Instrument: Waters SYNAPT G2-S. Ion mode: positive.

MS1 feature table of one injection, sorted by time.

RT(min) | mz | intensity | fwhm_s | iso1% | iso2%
5.46 | 171.149 | 6.1e2 | 28 | - | -
5.53 | 372.168 | 8.2e2 | 4 | - | -
5.56 | 1007.592 | 1.4e3 | 5 | - | -
5.62 | 344.153 | 4.5e3 | 5 | - | -
5.62 | 301.071 | 2.4e3 | 4 | - | -
5.63 | 177.164 | 2.2e3 | 6 | - | -
5.70 | 236.168 | 1.1e3 | 17 | - | -
5.73 | 244.154 | 3.8e3 | 3 | - | -
5.73 | 304.122 | 2.4e3 | 4 | - | -
5.80 | 267.062 | 7.3e2 | 8 | - | -
5.85 | 1104.840 | 6.0e3 | 7 | - | -
5.87 | 1105.367 | 6.0e3 | 8 | - | -
5.88 | 1107.904 | 6.2e3 | 12 | 96 | -
5.88 | 1172.264 | 6.1e3 | 7 | 98 | -
5.88 | 1177.143 | 6.0e3 | 8 | - | -
5.88 | 1109.372 | 5.9e3 | 7 | - | -
5.88 | 1041.458 | 5.8e3 | 8 | - | -
5.88 | 1104.427 | 5.7e3 | 12 | - | -
5.88 | 1165.706 | 5.1e3 | 8 | - | -
5.90 | 1042.405 | 6.2e3 | 10 | - | -
5.90 | 1107.135 | 6.1e3 | 12 | - | -
5.90 | 1172.705 | 6.1e3 | 11 | - | -
5.90 | 1043.183 | 5.9e3 | 5 | - | -
5.90 | 1041.736 | 5.9e3 | 8 | - | -
5.90 | 1108.959 | 5.9e3 | 8 | - | -
5.90 | 1046.242 | 5.7e3 | 5 | 125 | -
5.90 | 1172.138 | 5.4e3 | 11 | 152 | -
5.90 | 1176.396 | 5.3e3 | 14 | - | -
5.92 | 1111.783 | 6.2e3 | 7 | - | -
5.92 | 1045.962 | 5.8e3 | 12 | - | -
5.92 | 1111.668 | 5.8e3 | 11 | - | -
5.92 | 1098.779 | 5.8e3 | 12 | - | -
5.92 | 1109.431 | 5.5e3 | 10 | - | -
5.95 | 1172.580 | 6.1e3 | 7 | - | -
5.95 | 1041.683 | 6.1e3 | 8 | - | -
5.95 | 1172.953 | 6.1e3 | 7 | - | -
5.95 | 891.345 | 5.2e3 | 7 | - | -
5.96 | 1103.308 | 6.0e3 | 9 | - | -
5.96 | 1177.647 | 5.6e3 | 9 | - | -
6.00 | 1167.009 | 6.0e3 | 6 | - | -
6.22 | 1039.346 | 4.9e3 | 6 | - | -
6.22 | 936.712 | 1.9e3 | 11 | - | -
6.25 | 935.761 | 6.0e3 | 8 | - | -
6.25 | 1170.134 | 5.5e3 | 12 | - | -
6.30 | 1101.484 | 5.6e3 | 15 | 132 | -
6.30 | 985.378 | 5.5e3 | 8 | - | -
6.30 | 1112.056 | 1.4e3 | 9 | - | -
6.32 | 1166.387 | 3.1e3 | 10 | - | -
6.32 | 1169.889 | 2.0e3 | 14 | - | -
6.32 | 1101.132 | 1.9e3 | 15 | - | -
6.34 | 1101.247 | 3.4e3 | 18 | - | -
6.35 | 995.438 | 5.5e3 | 3 | - | -
6.35 | 1169.387 | 3.1e3 | 20 | - | -
6.35 | 1100.302 | 2.0e3 | 6 | - | -
6.35 | 1169.511 | 1.7e3 | 11 | - | -
6.35 | 936.213 | 1.4e3 | 9 | - | -
6.37 | 1170.084 | 4.5e3 | 8 | 134 | -
6.37 | 1166.266 | 3.8e3 | 13 | - | -
6.37 | 1169.639 | 1.9e3 | 12 | 112 | -
6.37 | 130.008 | 1.1e3 | 51 | - | -
6.39 | 1169.130 | 4.6e3 | 6 | - | -
6.39 | 1166.403 | 3.2e3 | 10 | - | -
6.42 | 1112.668 | 5.8e3 | 6 | - | -
6.42 | 1166.135 | 2.2e3 | 17 | - | -
6.42 | 1098.010 | 1.5e3 | 14 | - | -
6.44 | 982.110 | 1.6e3 | 8 | - | -
6.44 | 1102.011 | 1.2e3 | 25 | - | -
6.46 | 985.538 | 3.5e3 | 10 | - | -
6.46 | 1100.425 | 1.8e3 | 18 | - | -
6.48 | 1100.478 | 2.9e3 | 13 | - | -
6.48 | 985.592 | 2.5e3 | 10 | - | -
6.48 | 982.377 | 2.3e3 | 9 | - | -
6.48 | 985.906 | 1.7e3 | 20 | - | -
6.48 | 1182.089 | 1.4e3 | 8 | - | -
6.48 | 1097.508 | 1.2e3 | 8 | - | -
6.48 | 1182.206 | 1.1e3 | 13 | - | -
6.48 | 1101.566 | 7.1e2 | 9 | - | -
6.50 | 982.438 | 2.3e3 | 15 | - | -
6.50 | 1166.455 | 1.7e3 | 20 | - | -
6.50 | 985.706 | 1.6e3 | 10 | - | -
6.50 | 1169.829 | 1.0e3 | 9 | - | -
6.52 | 1101.257 | 2.2e3 | 12 | - | -
6.52 | 1169.274 | 1.8e3 | 11 | - | -
6.52 | 1039.018 | 1.6e3 | 4 | - | -
6.52 | 1112.202 | 1.3e3 | 9 | - | -
6.52 | 1166.633 | 1.1e3 | 18 | - | -
6.54 | 1101.436 | 2.5e3 | 10 | - | -
6.54 | 1100.909 | 1.3e3 | 8 | - | -
6.54 | 1100.953 | 1.3e3 | 11 | - | -
6.55 | 1097.840 | 2.0e3 | 7 | - | -
6.55 | 984.751 | 1.4e3 | 6 | - | -
6.55 | 1166.524 | 9.7e2 | 17 | - | -
6.57 | 1100.544 | 1.8e3 | 7 | - | -
6.57 | 1036.564 | 1.7e3 | 9 | - | -
6.57 | 1181.774 | 1.7e3 | 8 | - | -
6.57 | 1036.506 | 1.4e3 | 10 | - | -
6.57 | 1039.115 | 1.4e3 | 5 | - | -
6.59 | 1101.477 | 3.6e3 | 5 | - | -
6.59 | 1040.796 | 1.4e3 | 10 | - | -
6.59 | 158.003 | 1.4e3 | 66 | - | -
